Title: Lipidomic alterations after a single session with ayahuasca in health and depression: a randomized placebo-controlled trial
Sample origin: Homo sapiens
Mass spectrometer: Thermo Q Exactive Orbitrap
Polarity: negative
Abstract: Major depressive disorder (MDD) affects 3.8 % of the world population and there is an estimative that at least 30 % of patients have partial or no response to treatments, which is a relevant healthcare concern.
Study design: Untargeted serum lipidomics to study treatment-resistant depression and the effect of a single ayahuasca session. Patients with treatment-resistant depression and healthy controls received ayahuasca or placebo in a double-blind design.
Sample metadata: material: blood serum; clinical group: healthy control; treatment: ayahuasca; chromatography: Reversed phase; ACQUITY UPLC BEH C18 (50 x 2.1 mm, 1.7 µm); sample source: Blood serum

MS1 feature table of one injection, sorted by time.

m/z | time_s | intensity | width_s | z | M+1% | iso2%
118.0410 | 4 | 9.2e4 | 7 | - | - | -
289.0929 | 5 | 1.0e5 | 9 | - | - | -
689.7119 | 5 | 9.2e4 | 7 | - | - | -
275.0774 | 6 | 1.0e5 | 10 | - | - | -
401.2178 | 6 | 1.0e5 | 8 | - | - | -
163.0247 | 7 | 2.7e5 | 9 | - | - | -
174.9373 | 7 | 2.5e5 | 9 | - | - | -
131.0349 | 7 | 1.0e5 | 11 | - | - | -
330.8417 | 7 | 9.7e4 | 3 | - | - | -
162.8389 | 7 | 8.3e4 | 4 | - | - | -
360.9387 | 7 | 8.1e4 | 9 | - | - | -
340.9304 | 8 | 4.1e5 | 5 | - | - | -
577.1267 | 8 | 3.3e5 | 5 | - | - | -
191.0197 | 8 | 2.8e5 | 6 | - | - | -
205.0355 | 8 | 1.9e5 | 9 | - | - | -
504.8570 | 8 | 1.7e5 | 7 | - | - | -
233.0301 | 8 | 1.3e5 | 12 | - | - | -
591.1415 | 8 | 1.0e5 | 8 | - | - | -
255.1238 | 8 | 9.8e4 | 9 | - | - | -
327.2538 | 8 | 9.5e4 | 12 | - | - | -
216.9092 | 8 | 2.6e5 | 4 | - | - | -
418.9077 | 8 | 2.4e5 | 5 | - | - | -
262.9532 | 8 | 1.7e5 | 7 | - | - | -
455.9108 | 8 | 1.3e5 | 8 | - | - | -
403.1964 | 8 | 1.1e5 | 18 | - | - | -
272.9221 | 8 | 9.9e4 | 7 | - | - | -
514.1671 | 8 | 9.5e4 | 6 | - | - | -
108.9964 | 8 | 9.4e4 | 7 | - | - | -
415.2334 | 8 | 8.0e4 | 5 | - | - | -
125.9001 | 9 | 2.9e5 | 33 | - | - | -
216.8303 | 9 | 1.6e5 | 9 | - | - | -
234.9137 | 9 | 1.5e5 | 11 | - | - | -
229.1443 | 9 | 1.0e5 | 13 | - | - | -
261.1342 | 9 | 1.0e5 | 5 | - | - | -
207.0509 | 9 | 8.4e4 | 7 | - | - | -
325.3113 | 10 | 1.1e5 | 7 | - | - | -
287.1138 | 10 | 1.1e5 | 26 | - | - | -
147.9465 | 11 | 1.3e5 | 23 | - | - | -
290.1692 | 11 | 9.2e4 | 5 | - | - | -
312.7310 | 11 | 1.7e5 | 13 | - | - | -
261.0980 | 11 | 1.1e5 | 9 | - | - | -
387.2025 | 11 | 1.1e5 | 6 | - | - | -
241.0721 | 11 | 1.0e5 | 6 | - | - | -
214.8327 | 12 | 3.2e5 | 10 | - | - | -
212.8347 | 12 | 3.1e5 | 18 | - | - | -
114.9362 | 12 | 2.1e5 | 35 | - | - | -
334.8635 | 12 | 1.6e5 | 17 | - | - | -
209.0161 | 12 | 1.3e5 | 14 | - | - | -
357.1916 | 12 | 1.2e5 | 30 | - | - | -
310.7332 | 12 | 9.8e4 | 5 | - | - | -
253.9780 | 12 | 9.3e4 | 6 | - | - | -
221.8004 | 13 | 2.3e5 | 30 | - | - | -
208.9479 | 13 | 1.2e5 | 13 | - | - | -
331.1759 | 13 | 9.7e4 | 9 | - | - | -
389.1816 | 13 | 9.1e4 | 6 | - | - | -
197.0438 | 13 | 8.9e4 | 12 | - | - | -
123.0563 | 13 | 8.4e4 | 6 | - | - | -
412.8402 | 13 | 1.3e5 | 14 | - | - | -
314.7286 | 13 | 1.2e5 | 16 | - | - | -
564.9945 | 13 | 9.7e4 | 9 | - | - | -
127.8973 | 14 | 1.5e5 | 11 | - | - | -
172.9500 | 14 | 1.3e5 | 12 | - | - | -
286.8986 | 15 | 1.7e5 | 11 | - | - | -
117.9287 | 15 | 1.6e5 | 13 | - | - | -
135.8947 | 15 | 1.2e5 | 12 | - | - | -
562.9967 | 15 | 1.1e5 | 15 | - | - | -
225.1132 | 15 | 1.0e5 | 11 | - | - | -
301.1293 | 15 | 8.0e4 | 20 | - | - | -
136.8916 | 16 | 3.2e5 | 14 | - | - | -
232.9125 | 16 | 1.3e5 | 6 | - | - | -
343.1758 | 16 | 1.3e5 | 8 | - | - | -
272.8952 | 16 | 1.1e5 | 17 | - | - | -
171.0200 | 16 | 1.0e5 | 4 | - | - | -
219.0875 | 16 | 9.8e4 | 6 | - | - | -
286.9252 | 16 | 1.7e5 | 18 | - | - | -
428.8374 | 17 | 1.3e5 | 17 | - | - | -
523.8400 | 17 | 1.1e5 | 21 | - | - | -
227.0924 | 17 | 8.7e4 | 9 | - | - | -
301.1654 | 17 | 8.6e4 | 8 | - | - | -
159.0297 | 18 | 1.0e5 | 9 | - | - | -
254.9490 | 18 | 8.7e4 | 4 | - | - | -
410.8171 | 18 | 1.1e5 | 22 | - | - | -
431.2280 | 18 | 1.1e5 | 20 | - | - | -
168.9994 | 18 | 1.0e5 | 26 | - | - | -
233.0664 | 18 | 9.8e4 | 11 | - | - | -
149.0607 | 18 | 9.1e4 | 7 | - | - | -
112.0016 | 18 | 9.0e4 | 7 | - | - | -
274.8797 | 19 | 3.5e5 | 21 | - | - | -
350.8604 | 19 | 3.2e5 | 15 | - | - | -
273.8833 | 19 | 2.8e5 | 17 | - | - | -
490.8013 | 19 | 2.3e5 | 24 | 1 | 43 | -
450.8429 | 19 | 2.0e5 | 18 | - | - | -
316.8859 | 19 | 1.2e5 | 14 | - | - | -
276.9683 | 19 | 1.1e5 | 7 | - | - | -
472.8417 | 19 | 8.7e4 | 18 | - | - | -
347.8781 | 20 | 5.0e5 | 20 | - | - | -
522.8406 | 20 | 3.5e5 | 20 | - | - | -
329.9585 | 20 | 2.3e5 | 22 | - | - | -
492.8485 | 20 | 2.0e5 | 18 | - | - | -
598.8209 | 20 | 2.0e5 | 19 | - | - | -
215.0094 | 20 | 1.4e5 | 10 | - | - | -
504.8304 | 20 | 1.3e5 | 22 | - | - | -
511.8093 | 20 | 1.3e5 | 16 | - | - | -
353.8567 | 20 | 1.3e5 | 18 | - | - | -
388.8792 | 20 | 1.1e5 | 14 | - | - | -
369.8823 | 20 | 8.0e4 | 11 | - | - | -
131.0349 | 21 | 9.1e4 | 4 | - | - | -
232.9133 | 21 | 1.7e5 | 4 | - | - | -
432.9879 | 21 | 1.4e5 | 24 | - | - | -
568.8281 | 21 | 1.4e5 | 13 | - | - | -
484.9132 | 21 | 1.3e5 | 14 | - | - | -
123.0564 | 21 | 8.1e4 | 6 | - | - | -
490.8512 | 22 | 4.0e5 | 15 | 1 | 29 | -
358.9515 | 22 | 3.4e5 | 20 | - | - | -
406.9361 | 22 | 3.4e5 | 23 | 1 | 33 | 60
271.1189 | 22 | 1.3e5 | 27 | - | - | -
415.8706 | 22 | 1.2e5 | 25 | - | - | -
768.6878 | 22 | 9.8e4 | 9 | - | - | -
414.8211 | 22 | 9.7e4 | 20 | - | - | -
472.8821 | 22 | 9.7e4 | 13 | - | - | -
353.9488 | 22 | 9.4e4 | 5 | - | - | -
351.8601 | 22 | 9.4e4 | 7 | - | - | -
250.9351 | 22 | 9.4e4 | 11 | - | - | -
492.7985 | 22 | 9.3e4 | 3 | - | - | -
431.9906 | 22 | 9.0e4 | 14 | - | - | -
237.9503 | 23 | 2.6e5 | 19 | - | - | -
521.8431 | 23 | 1.9e5 | 18 | - | - | -
350.8723 | 23 | 1.6e5 | 17 | - | - | -
394.9035 | 23 | 1.4e5 | 17 | - | - | -
298.9659 | 23 | 1.4e5 | 22 | - | - | -
315.9349 | 23 | 1.3e5 | 20 | - | - | -
378.9406 | 23 | 1.2e5 | 18 | - | - | -
141.0920 | 23 | 1.2e5 | 11 | - | - | -
192.9586 | 23 | 1.2e5 | 9 | - | - | -
509.8120 | 23 | 3.8e5 | 26 | - | - | -
502.8334 | 23 | 2.2e5 | 18 | 1 | 36 | -
600.8184 | 23 | 1.5e5 | 20 | - | - | -
433.8317 | 23 | 9.6e4 | 9 | - | - | -
310.9565 | 23 | 9.5e4 | 19 | - | - | -
236.9530 | 24 | 3.9e5 | 19 | - | - | -
510.8096 | 24 | 3.3e5 | 22 | - | - | -
630.7436 | 24 | 2.0e5 | 24 | - | - | -
766.6903 | 24 | 1.4e5 | 24 | - | - | -
172.9656 | 24 | 1.3e5 | 23 | - | - | -
359.9514 | 24 | 1.0e5 | 6 | - | - | -
396.8601 | 24 | 8.3e4 | 9 | - | - | -
360.9483 | 25 | 1.4e5 | 27 | - | - | -
227.1289 | 25 | 9.0e4 | 22 | - | - | -
111.0199 | 25 | 8.5e4 | 4 | - | - | -
393.9039 | 26 | 5.0e5 | 15 | - | - | -
549.8601 | 26 | 1.1e5 | 11 | - | - | -
113.0608 | 26 | 1.1e5 | 14 | - | - | -
229.0714 | 26 | 8.0e4 | 10 | - | - | -
471.8822 | 26 | 1.8e5 | 14 | - | - | -
690.7100 | 26 | 1.1e5 | 22 | - | - | -
512.8383 | 27 | 2.2e5 | 28 | - | - | -
296.9198 | 27 | 1.1e5 | 17 | - | - | -
767.6888 | 27 | 1.1e5 | 9 | - | - | -
611.7894 | 27 | 8.9e4 | 12 | - | - | -
310.9480 | 27 | 8.3e4 | 15 | - | - | -
373.8648 | 28 | 1.8e5 | 26 | - | - | -
689.7122 | 28 | 1.3e5 | 22 | - | - | -
112.0016 | 28 | 8.3e4 | 19 | - | - | -
625.8400 | 29 | 1.4e5 | 11 | - | - | -
283.1915 | 29 | 9.3e4 | 9 | - | - | -
343.1761 | 29 | 9.0e4 | 23 | - | - | -
547.8627 | 29 | 3.9e5 | 12 | 1 | 30 | -
376.9439 | 29 | 3.0e5 | 14 | - | - | -
452.8734 | 29 | 2.1e5 | 9 | - | - | -
494.8279 | 29 | 1.5e5 | 32 | - | - | -
350.8500 | 29 | 9.9e4 | 38 | - | - | -
172.9641 | 29 | 8.7e4 | 21 | - | - | -
297.9170 | 29 | 8.6e4 | 17 | - | - | -
688.7129 | 30 | 1.8e5 | 21 | - | - | -
230.9346 | 30 | 1.8e5 | 12 | - | - | -
394.8632 | 30 | 1.6e5 | 20 | - | - | -
327.1805 | 30 | 1.1e5 | 10 | - | - | -
453.8720 | 30 | 1.1e5 | 14 | - | - | -
808.6459 | 30 | 9.4e4 | 14 | - | - | -
357.9744 | 30 | 9.3e4 | 18 | - | - | -
451.8749 | 31 | 3.6e5 | 11 | - | - | -
316.9254 | 31 | 1.3e5 | 29 | - | - | -
543.2846 | 31 | 9.7e4 | 14 | - | - | -
631.7426 | 31 | 9.0e4 | 7 | - | - | -
628.7461 | 32 | 4.8e5 | 19 | - | - | -
188.8975 | 32 | 3.4e5 | 17 | - | - | -
172.9500 | 32 | 1.4e5 | 15 | - | - | -
289.1292 | 32 | 8.2e4 | 5 | - | - | -
255.1240 | 32 | 8.4e4 | 16 | - | - | -
190.8946 | 33 | 2.1e5 | 18 | - | - | -
470.8280 | 33 | 1.4e5 | 22 | - | - | -
436.8583 | 33 | 1.3e5 | 22 | - | - | -
452.0721 | 33 | 1.2e5 | 20 | - | - | -
276.9683 | 33 | 1.1e5 | 20 | - | - | -
375.8939 | 34 | 2.7e5 | 25 | - | - | -
385.9704 | 34 | 2.4e5 | 18 | - | - | -
529.8523 | 34 | 1.7e5 | 10 | - | - | -
332.8839 | 34 | 1.3e5 | 26 | - | - | -
574.8028 | 34 | 9.3e4 | 10 | - | - | -
433.9549 | 34 | 2.4e5 | 14 | - | - | -
381.0324 | 34 | 1.9e5 | 18 | - | - | -
356.9768 | 34 | 1.8e5 | 19 | - | - | -
382.0295 | 34 | 1.3e5 | 18 | - | - | -
572.8051 | 35 | 2.5e5 | 28 | - | - | -
458.0101 | 35 | 1.6e5 | 20 | 1 | 35 | -
470.2787 | 35 | 1.1e5 | 10 | - | - | -
172.9516 | 35 | 1.1e5 | 10 | - | - | -
307.9931 | 36 | 3.7e5 | 18 | - | - | -
141.0109 | 36 | 1.5e5 | 9 | - | - | -
172.9504 | 36 | 1.2e5 | 18 | - | - | -
130.9921 | 37 | 3.0e5 | 12 | - | - | -
546.2591 | 37 | 2.5e5 | 12 | 1 | 31 | -
308.9925 | 37 | 9.5e4 | 4 | - | - | -
470.2608 | 37 | 8.5e4 | 12 | - | - | -
283.1915 | 37 | 8.5e4 | 11 | - | - | -
489.2476 | 38 | 1.1e5 | 24 | - | - | -
300.9120 | 38 | 8.2e4 | 10 | - | - | -
467.3120 | 40 | 1.1e5 | 4 | - | - | -
376.8914 | 40 | 1.0e5 | 28 | - | - | -
474.8536 | 41 | 2.2e5 | 12 | - | - | -
125.9001 | 41 | 2.1e5 | 13 | - | - | -
556.8562 | 41 | 8.6e4 | 9 | - | - | -
654.8079 | 42 | 1.2e5 | 15 | - | - | -
147.9629 | 42 | 1.0e5 | 9 | - | - | -
148.9700 | 43 | 2.2e5 | 8 | - | - | -
314.8733 | 43 | 1.0e5 | 12 | - | - | -
144.0277 | 43 | 8.0e4 | 4 | - | - | -
496.8900 | 43 | 9.3e4 | 8 | - | - | -
170.9847 | 44 | 3.1e5 | 3 | - | - | -
192.9467 | 44 | 2.9e5 | 3 | - | - | -
140.9128 | 44 | 2.3e5 | 15 | - | - | -
142.9098 | 44 | 1.6e5 | 12 | - | - | -
416.9233 | 44 | 1.6e5 | 3 | - | - | -
314.8891 | 44 | 1.0e5 | 4 | - | - | -
204.9811 | 45 | 4.4e5 | 4 | - | - | -
141.0110 | 45 | 3.7e5 | 10 | - | - | -
296.9997 | 45 | 3.7e5 | 4 | - | - | -
156.9157 | 45 | 2.2e5 | 3 | - | - | -
144.9621 | 45 | 1.9e5 | 4 | - | - | -
181.0004 | 45 | 1.7e5 | 3 | - | - | -
279.9177 | 45 | 1.5e5 | 4 | - | - | -
387.1656 | 45 | 1.1e5 | 6 | - | - | -
118.9420 | 45 | 1.0e5 | 4 | - | - | -
176.9006 | 45 | 4.9e5 | 4 | - | - | -
334.8966 | 45 | 4.4e5 | 4 | - | - | -
282.9709 | 45 | 4.0e5 | 6 | - | - | -
260.8733 | 45 | 3.9e5 | 4 | - | - | -
131.0349 | 45 | 3.9e5 | 5 | - | - | -
234.8590 | 45 | 3.9e5 | 3 | - | - | -
230.0127 | 45 | 3.9e5 | 4 | - | - | -
216.9093 | 45 | 3.8e5 | 4 | - | - | -
135.8948 | 45 | 3.6e5 | 3 | - | - | -
169.8339 | 45 | 3.5e5 | 3 | - | - | -
226.0179 | 45 | 3.4e5 | 4 | - | - | -
213.0222 | 45 | 3.3e5 | 4 | - | - | -
136.8632 | 45 | 3.0e5 | 4 | - | - | -
212.0022 | 45 | 2.9e5 | 4 | - | - | -
167.8367 | 45 | 2.9e5 | 3 | - | - | -
256.9193 | 45 | 2.9e5 | 4 | - | - | -
318.8316 | 45 | 2.8e5 | 3 | - | - | -
115.0037 | 45 | 2.7e5 | 4 | - | - | -
185.0124 | 45 | 2.7e5 | 4 | - | - | -
165.0192 | 45 | 2.6e5 | 4 | - | - | -
192.9585 | 45 | 2.5e5 | 4 | - | - | -
238.8912 | 45 | 2.4e5 | 4 | - | - | -
194.9277 | 45 | 2.3e5 | 4 | - | - | -
368.8823 | 45 | 2.2e5 | 3 | - | - | -
130.9572 | 45 | 2.2e5 | 3 | - | - | -
165.0052 | 45 | 2.0e5 | 5 | - | - | -
269.9010 | 45 | 2.0e5 | 5 | - | - | -
236.8560 | 45 | 1.8e5 | 3 | - | - | -
425.0530 | 45 | 1.8e5 | 5 | - | - | -
171.8315 | 45 | 1.7e5 | 3 | - | - | -
229.0175 | 45 | 1.7e5 | 3 | - | - | -
178.8977 | 45 | 1.7e5 | 3 | - | - | -
334.8635 | 45 | 1.6e5 | 5 | - | - | -
153.0193 | 45 | 1.4e5 | 4 | - | - | -
133.9918 | 45 | 1.4e5 | 2 | - | - | -
199.0071 | 45 | 1.4e5 | 3 | - | - | -
307.0823 | 45 | 1.3e5 | 4 | - | - | -
259.0280 | 45 | 1.2e5 | 3 | - | - | -
312.9198 | 45 | 1.2e5 | 5 | - | - | -
437.1449 | 45 | 1.1e5 | 4 | - | - | -
243.0874 | 45 | 1.0e5 | 4 | - | - | -
227.0924 | 45 | 9.4e4 | 13 | - | - | -
259.1551 | 45 | 8.9e4 | 14 | - | - | -
191.0561 | 45 | 8.7e4 | 5 | - | - | -
245.0488 | 46 | 4.7e5 | 4 | - | - | -
424.8562 | 46 | 4.1e5 | 4 | 1 | 25 | 63
258.9035 | 46 | 2.7e5 | 5 | - | - | -
520.8442 | 46 | 2.5e5 | 3 | - | - | -
220.9412 | 46 | 2.3e5 | 4 | - | - | -
412.8738 | 46 | 2.2e5 | 5 | - | - | -
222.9385 | 46 | 2.1e5 | 4 | - | - | -
430.9906 | 46 | 2.1e5 | 5 | - | - | -
519.2400 | 46 | 1.8e5 | 4 | - | - | -
198.9755 | 46 | 1.8e5 | 5 | - | - | -
244.9656 | 46 | 1.7e5 | 4 | - | - | -
245.1030 | 46 | 1.6e5 | 4 | - | - | -
230.9165 | 46 | 1.5e5 | 6 | - | - | -
257.1031 | 46 | 1.4e5 | 5 | - | - | -
372.8862 | 46 | 1.3e5 | 6 | - | - | -
274.8968 | 46 | 1.3e5 | 7 | - | - | -
385.1509 | 46 | 1.1e5 | 5 | - | - | -
182.0319 | 46 | 1.1e5 | 4 | - | - | -
427.0499 | 46 | 1.1e5 | 4 | - | - | -
107.0497 | 46 | 1.0e5 | 3 | - | - | -
244.9080 | 46 | 1.0e5 | 4 | - | - | -
239.9797 | 46 | 9.2e4 | 4 | - | - | -
127.0765 | 46 | 9.1e4 | 19 | - | - | -
340.9070 | 46 | 9.0e4 | 4 | - | - | -
260.9008 | 46 | 8.8e4 | 4 | - | - | -
276.9312 | 46 | 8.4e4 | 4 | - | - | -
521.2370 | 46 | 8.3e4 | 4 | - | - | -
282.9481 | 47 | 5.0e5 | 7 | - | - | -
223.9846 | 47 | 2.8e5 | 6 | - | - | -
117.0194 | 47 | 2.7e5 | 4 | - | - | -
290.8834 | 47 | 1.3e5 | 9 | - | - | -
266.8887 | 47 | 1.3e5 | 4 | - | - | -
310.8384 | 47 | 1.1e5 | 3 | - | - | -
255.0876 | 47 | 1.1e5 | 5 | - | - | -
432.9876 | 47 | 9.8e4 | 4 | - | - | -
362.9816 | 47 | 9.8e4 | 14 | - | - | -
229.1080 | 47 | 9.3e4 | 14 | - | - | -
413.2000 | 47 | 8.6e4 | 4 | - | - | -
315.1449 | 47 | 3.3e5 | 6 | - | - | -
452.1360 | 47 | 2.1e5 | 4 | - | - | -
445.2077 | 47 | 2.1e5 | 4 | - | - | -
181.0507 | 47 | 1.5e5 | 3 | - | - | -
251.9985 | 47 | 1.3e5 | 6 | - | - | -
117.0557 | 47 | 1.2e5 | 30 | - | - | -
313.1293 | 47 | 8.0e4 | 7 | - | - | -
185.0819 | 48 | 3.7e5 | 7 | - | - | -
397.2051 | 48 | 3.0e5 | 4 | - | - | -
128.0354 | 48 | 1.3e5 | 7 | - | - | -
301.1294 | 48 | 1.3e5 | 7 | - | - | -
395.1897 | 48 | 1.1e5 | 4 | - | - | -
300.0093 | 48 | 1.0e5 | 23 | - | - | -
399.2209 | 49 | 3.3e5 | 4 | - | - | -
209.0043 | 49 | 2.1e5 | 37 | - | - | -
227.1289 | 49 | 9.4e4 | 26 | - | - | -
213.0131 | 49 | 8.7e4 | 3 | - | - | -
141.0612 | 50 | 2.5e5 | 16 | - | - | -
306.0265 | 50 | 2.0e5 | 29 | - | - | -
146.9595 | 50 | 1.6e5 | 9 | - | - | -
131.0713 | 50 | 1.6e5 | 8 | - | - | -
469.0289 | 50 | 1.5e5 | 8 | - | - | -
214.8326 | 50 | 1.3e5 | 16 | - | - | -
137.0356 | 50 | 1.2e5 | 5 | - | - | -
203.0925 | 50 | 1.1e5 | 12 | - | - | -
150.9887 | 50 | 9.5e4 | 9 | - | - | -
149.0607 | 50 | 1.8e5 | 5 | - | - | -
212.8347 | 50 | 1.3e5 | 24 | - | - | -
173.1182 | 50 | 1.2e5 | 61 | - | - | -
186.1135 | 50 | 1.1e5 | 64 | - | - | -
475.8533 | 50 | 8.8e4 | 10 | - | - | -
474.9080 | 50 | 8.4e4 | 31 | - | - | -
144.0277 | 51 | 2.4e5 | 31 | - | - | -
146.9705 | 51 | 1.2e5 | 11 | - | - | -
500.9157 | 51 | 1.2e5 | 26 | - | - | -
345.0153 | 51 | 1.1e5 | 11 | - | - | -
329.1605 | 51 | 8.1e4 | 6 | - | - | -
140.9718 | 52 | 2.4e5 | 5 | - | - | -
230.0280 | 52 | 1.2e5 | 9 | - | - | -
187.1339 | 52 | 1.2e5 | 24 | - | - | -
242.1761 | 53 | 2.7e5 | 6 | - | - | -
168.0196 | 53 | 1.8e5 | 60 | - | - | -
146.9598 | 53 | 1.6e5 | 21 | - | - | -
311.1400 | 53 | 1.2e5 | 4 | - | - | -
178.0953 | 53 | 9.4e4 | 52 | - | - | -
236.1053 | 53 | 4.8e5 | 4 | - | - | -
239.1289 | 53 | 4.3e5 | 5 | - | - | -
221.1544 | 53 | 2.7e5 | 5 | - | - | -
449.1498 | 53 | 2.7e5 | 5 | - | - | -
378.1532 | 53 | 2.4e5 | 4 | - | - | -
291.0075 | 53 | 2.3e5 | 29 | - | - | -
447.1342 | 53 | 1.6e5 | 5 | - | - | -
141.0260 | 53 | 1.3e5 | 33 | - | - | -
263.1398 | 53 | 1.2e5 | 4 | - | - | -
165.0919 | 53 | 1.1e5 | 4 | - | - | -
388.0293 | 53 | 1.0e5 | 9 | - | - | -
315.1810 | 53 | 9.9e4 | 3 | - | - | -
401.2179 | 53 | 9.7e4 | 70 | - | - | -
146.9827 | 53 | 9.2e4 | 7 | - | - | -
195.1390 | 54 | 1.9e5 | 4 | - | - | -
146.9720 | 54 | 1.8e5 | 15 | - | - | -
174.0018 | 54 | 1.6e5 | 5 | - | - | -
263.0125 | 54 | 1.3e5 | 13 | - | - | -
220.1465 | 54 | 9.8e4 | 4 | - | - | -
457.1819 | 54 | 9.5e4 | 3 | - | - | -
229.1443 | 54 | 9.2e4 | 61 | - | - | -
172.9651 | 54 | 9.2e4 | 5 | - | - | -
404.1041 | 55 | 1.4e5 | 4 | - | - | -
415.8868 | 55 | 1.3e5 | 34 | - | - | -
125.0431 | 55 | 1.3e5 | 74 | - | - | -
285.2070 | 55 | 9.7e4 | 9 | - | - | -
284.9904 | 55 | 9.3e4 | 17 | - | - | -
616.8232 | 55 | 8.1e4 | 30 | - | - | -
418.9670 | 56 | 2.2e5 | 30 | - | - | -
341.1086 | 56 | 1.6e5 | 4 | - | - | -
